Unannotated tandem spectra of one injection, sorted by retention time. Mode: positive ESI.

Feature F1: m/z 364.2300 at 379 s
140.1434 / 0.229, 224.1872 / 0.049, 280.1655 / 0.040, 292.2022 / 0.104, 346.2488 / 1.000

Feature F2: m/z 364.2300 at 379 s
140.1504 / 0.071, 292.3369 / 0.149, 346.3879 / 1.000, 347.3772 / 0.059

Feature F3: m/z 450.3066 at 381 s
121.1121 / 0.049, 159.0441 / 0.045, 181.1897 / 0.065, 292.3286 / 0.101, 320.3662 / 0.045, 362.4367 / 0.073, 365.4326 / 0.045, 369.2988 / 0.064, 374.4499 / 0.043, 376.3736 / 0.048, 387.4141 / 0.317, 391.4190 / 0.389, 392.4062 / 1.000, 399.3510 / 0.105, 405.4428 / 0.170, 418.4310 / 0.101, 432.4727 / 0.607, 433.4904 / 0.222, 441.7907 / 0.061

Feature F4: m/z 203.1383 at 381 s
74.0997 / 1.000, 112.1028 / 0.182, 113.1263 / 0.110, 140.1411 / 0.173, 143.1659 / 0.044, 145.0936 / 0.078, 147.1186 / 0.075, 155.1838 / 0.950, 170.0720 / 0.163, 175.1553 / 0.099, 185.1886 / 0.191

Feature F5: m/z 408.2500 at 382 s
143.1592 / 0.119, 260.2788 / 0.045, 293.7326 / 0.047, 305.3536 / 0.076, 306.3429 / 0.087, 332.3925 / 1.000, 333.0688 / 0.126, 336.4175 / 0.044, 345.3490 / 0.097, 360.4245 / 0.537, 361.4026 / 0.247, 362.4069 / 0.147, 363.4284 / 0.093, 374.4024 / 0.054, 389.4777 / 0.106, 390.4628 / 0.247, 391.3922 / 0.124

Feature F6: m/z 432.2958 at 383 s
99.1364 / 0.073, 109.1034 / 0.063, 111.0745 / 0.087, 123.0681 / 0.134, 139.0102 / 0.061, 141.1485 / 0.061, 169.2029 / 0.067, 171.2092 / 0.063, 255.2242 / 0.067, 311.3550 / 0.100, 329.3997 / 0.087, 341.3223 / 0.100, 344.2806 / 0.127, 351.3655 / 0.185, 359.4055 / 0.125, 369.4076 / 0.568, 372.4038 / 0.099, 387.3889 / 0.446, 397.3104 / 0.237, 400.2532 / 0.187, 414.3882 / 0.760, 415.3765 / 1.000

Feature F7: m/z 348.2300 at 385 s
99.1178 / 0.067, 181.2212 / 0.061, 187.0479 / 0.091, 264.3238 / 0.061, 302.1876 / 0.062, 303.3504 / 0.116, 330.3980 / 1.000, 331.3548 / 0.324

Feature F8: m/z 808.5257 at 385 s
109.1012 / 0.041, 133.0859 / 0.092, 199.1329 / 1.000, 213.1485 / 0.223, 225.1483 / 0.101

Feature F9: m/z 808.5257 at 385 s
199.2125 / 0.220, 331.3073 / 0.089, 375.4059 / 0.045, 621.6029 / 0.059, 639.6157 / 0.073, 709.6257 / 0.107, 727.6259 / 1.000

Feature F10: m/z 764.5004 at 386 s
199.1339 / 0.203, 331.2672 / 0.114, 375.2573 / 0.050, 577.4966 / 0.042, 595.4343 / 0.066, 665.5500 / 0.108, 683.5699 / 1.000

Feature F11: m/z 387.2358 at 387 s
105.0494 / 0.262, 123.0285 / 0.114, 195.1794 / 0.131, 197.1857 / 0.155, 211.1628 / 0.106, 239.1228 / 0.146, 255.1982 / 0.270, 263.2482 / 0.152, 271.2231 / 0.383, 281.1565 / 0.189, 299.2411 / 0.220, 313.3463 / 0.166, 327.3055 / 0.264, 329.3116 / 0.146, 330.3039 / 0.136, 331.2970 / 0.251, 341.3712 / 0.276, 342.3507 / 0.312, 355.3571 / 0.250, 368.4077 / 0.181, 369.3096 / 1.000, 370.3123 / 0.663

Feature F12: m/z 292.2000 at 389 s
164.2055 / 0.054, 204.2415 / 0.049, 209.1923 / 0.718, 218.2526 / 0.106, 221.1902 / 0.053, 232.2617 / 0.078, 234.1482 / 0.094, 235.1973 / 0.068, 236.2760 / 0.094, 247.2778 / 0.055, 248.2425 / 0.100, 256.3121 / 0.044, 257.2261 / 0.053, 260.3210 / 0.101, 273.2825 / 0.128, 274.2569 / 1.000, 275.2502 / 0.335

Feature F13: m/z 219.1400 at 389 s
149.1435 / 0.052, 173.1830 / 0.082, 177.1932 / 0.082, 191.1750 / 0.115, 201.2318 / 1.000

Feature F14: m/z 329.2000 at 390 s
113.0916 / 0.041, 123.1088 / 0.097, 139.1754 / 0.048, 140.0710 / 0.106, 169.1990 / 0.071, 197.0460 / 0.064, 199.0679 / 0.045, 201.2001 / 0.042, 209.2151 / 0.060, 213.2300 / 0.151, 241.2762 / 0.089, 251.2131 / 0.095, 253.2477 / 0.134, 255.2885 / 0.158, 266.3332 / 0.055, 269.3378 / 0.279, 271.3066 / 0.106, 273.2554 / 0.095, 284.3243 / 0.659, 293.3307 / 0.076, 297.2777 / 0.262, 311.3282 / 1.000

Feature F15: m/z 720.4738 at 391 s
199.1406 / 0.199, 331.2498 / 0.108, 375.2455 / 0.049, 533.4413 / 0.056, 551.4426 / 0.080, 621.4973 / 0.090, 639.5082 / 1.000, 679.5085 / 0.047

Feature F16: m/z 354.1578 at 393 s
103.0854 / 0.302, 121.0938 / 0.040, 136.9826 / 0.057, 164.1208 / 0.131, 175.1516 / 0.220, 179.1485 / 0.048, 204.2362 / 0.063, 222.2831 / 0.174, 256.3000 / 0.044, 280.2422 / 0.068, 291.3596 / 0.089, 293.3456 / 0.048, 294.3259 / 0.041, 296.3206 / 0.159, 297.1826 / 0.052, 309.2867 / 0.126, 318.3141 / 0.126, 319.3557 / 0.042, 322.2522 / 0.080, 335.3119 / 0.093, 336.3104 / 1.000, 337.2806 / 0.296

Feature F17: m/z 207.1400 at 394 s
121.1606 / 0.095, 133.1345 / 0.070, 135.1142 / 0.064, 147.1065 / 0.088, 149.1376 / 0.659, 161.1975 / 0.151, 163.2004 / 0.089, 165.2117 / 0.160, 189.2426 / 1.000, 190.0699 / 0.060

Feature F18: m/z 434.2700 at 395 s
97.1038 / 0.042, 99.0352 / 0.068, 123.1543 / 0.091, 125.1653 / 0.045, 171.1955 / 0.050, 181.1590 / 0.070, 333.3468 / 1.000, 334.2428 / 0.061, 335.3338 / 0.052, 371.4163 / 0.205, 374.4633 / 0.053, 378.4200 / 0.043, 388.3351 / 0.072, 389.4092 / 0.643, 398.3749 / 0.043, 399.3450 / 0.117, 402.4029 / 0.102, 416.4151 / 0.503, 417.3730 / 0.267

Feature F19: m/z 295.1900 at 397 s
95.0857 / 0.045, 97.0648 / 0.047, 99.0441 / 0.075, 109.1012 / 0.110, 113.0594 / 0.052, 121.1008 / 0.042, 123.0804 / 0.152, 123.1166 / 0.048, 125.0959 / 0.046, 135.1168 / 0.044, 137.0960 / 0.148, 149.0959 / 0.080, 149.1326 / 0.049, 159.1167 / 0.079, 195.0993 / 0.049, 237.1480 / 0.069, 249.1852 / 0.041, 259.1691 / 0.093, 265.1769 / 0.098, 277.1789 / 0.122, 277.2154 / 0.108, 295.1880 / 1.000

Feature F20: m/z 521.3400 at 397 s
123.1621 / 0.181, 124.1507 / 0.047, 157.1248 / 0.085, 215.1664 / 0.769, 292.3586 / 0.050, 293.3375 / 0.059, 295.2325 / 0.051, 339.3846 / 0.134, 401.4560 / 0.055, 411.4379 / 0.085, 427.3104 / 0.266, 445.3905 / 1.000, 447.4935 / 0.051, 458.5237 / 0.091, 461.4623 / 0.116, 462.3965 / 0.070, 463.4510 / 0.748, 476.5369 / 0.068, 489.4044 / 0.285, 502.8257 / 0.090, 503.5714 / 0.431, 504.4861 / 0.088

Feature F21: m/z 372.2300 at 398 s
288.2446 / 1.000, 289.2618 / 0.111, 309.2142 / 0.120, 326.3665 / 0.056, 327.2908 / 0.395, 354.3133 / 0.607, 355.2717 / 0.494, 356.1519 / 0.040

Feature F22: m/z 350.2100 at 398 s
165.0658 / 0.055, 207.1128 / 0.114, 224.1394 / 0.130, 266.1499 / 0.633, 293.2053 / 0.043, 308.1971 / 1.000, 331.2209 / 0.049, 332.1973 / 0.266

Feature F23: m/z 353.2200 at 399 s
123.1191 / 0.140, 137.0258 / 0.064, 179.1943 / 0.063, 181.1531 / 0.098, 195.2159 / 0.057, 235.2184 / 0.069, 241.2520 / 0.053, 251.1609 / 0.111, 271.3195 / 0.043, 293.3109 / 0.166, 295.3298 / 0.212, 297.3628 / 0.040, 317.3699 / 0.125, 321.2833 / 0.120, 335.3766 / 1.000, 336.3104 / 0.275

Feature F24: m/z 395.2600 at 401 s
123.0803 / 0.042, 123.1171 / 0.041, 140.1433 / 0.090, 263.1620 / 0.042, 266.1500 / 0.447, 277.1768 / 0.053, 308.1969 / 1.000, 319.1843 / 0.097, 332.1968 / 0.273, 332.2401 / 0.046, 349.2323 / 0.064, 350.2073 / 0.710, 377.3515 / 0.056

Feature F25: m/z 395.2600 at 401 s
319.3041 / 0.141, 350.3275 / 1.000, 377.3774 / 0.170, 378.3466 / 0.103

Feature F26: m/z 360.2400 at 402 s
99.1033 / 0.044, 121.1312 / 0.066, 123.1657 / 0.080, 125.1359 / 0.051, 127.0392 / 0.060, 139.0890 / 0.049, 140.1045 / 0.044, 169.2170 / 0.051, 252.1898 / 0.053, 262.1913 / 0.080, 268.2250 / 0.041, 277.2382 / 0.056, 284.2492 / 0.041, 285.2942 / 0.047, 286.3436 / 0.075, 297.3161 / 0.239, 315.3651 / 0.115, 316.3148 / 0.079, 325.2808 / 0.130, 328.3443 / 0.046, 342.2911 / 1.000, 343.3047 / 0.436

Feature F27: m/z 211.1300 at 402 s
109.1188 / 0.222, 123.0981 / 0.135, 125.1336 / 0.120, 127.1467 / 0.728, 129.0264 / 0.058, 133.1736 / 0.100, 133.9886 / 0.041, 137.1169 / 0.372, 147.1865 / 0.792, 151.1699 / 0.612, 152.0374 / 0.109, 155.1315 / 0.388, 165.2021 / 1.000, 179.1644 / 0.136

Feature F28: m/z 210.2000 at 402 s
98.1286 / 0.041, 152.2008 / 0.118, 153.1780 / 1.000, 154.1663 / 0.076, 192.1950 / 0.837, 193.0779 / 0.219

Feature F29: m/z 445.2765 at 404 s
123.0413 / 0.318, 139.0728 / 0.278, 149.0445 / 0.321, 181.0835 / 0.181, 195.0993 / 0.242, 197.1145 / 0.303, 239.1259 / 0.417, 245.1514 / 0.229, 253.1417 / 0.228, 255.1202 / 0.569, 255.1567 / 0.248, 269.1353 / 0.292, 277.1774 / 0.181, 283.1862 / 0.164, 295.1888 / 0.177, 297.1677 / 0.223, 329.1572 / 0.626, 329.1921 / 0.381, 341.0175 / 0.320, 357.2248 / 0.185, 359.0284 / 1.000, 385.2165 / 0.179

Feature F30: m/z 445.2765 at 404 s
197.1750 / 0.050, 239.2676 / 0.076, 255.2520 / 0.137, 269.2864 / 0.051, 329.3840 / 0.178, 357.3929 / 0.071, 371.3556 / 0.068, 382.4213 / 0.089, 400.4401 / 0.060, 409.3998 / 0.045, 413.4135 / 0.166, 415.4423 / 0.058, 427.4185 / 0.262, 428.4006 / 0.088, 429.2757 / 1.000

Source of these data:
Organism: Homo sapiens
MS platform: LTQ Orbitrap Velos
Treatment: icMERS-CoV infection
Material: primary human airway epithelial cells
Time: 12 h
Method: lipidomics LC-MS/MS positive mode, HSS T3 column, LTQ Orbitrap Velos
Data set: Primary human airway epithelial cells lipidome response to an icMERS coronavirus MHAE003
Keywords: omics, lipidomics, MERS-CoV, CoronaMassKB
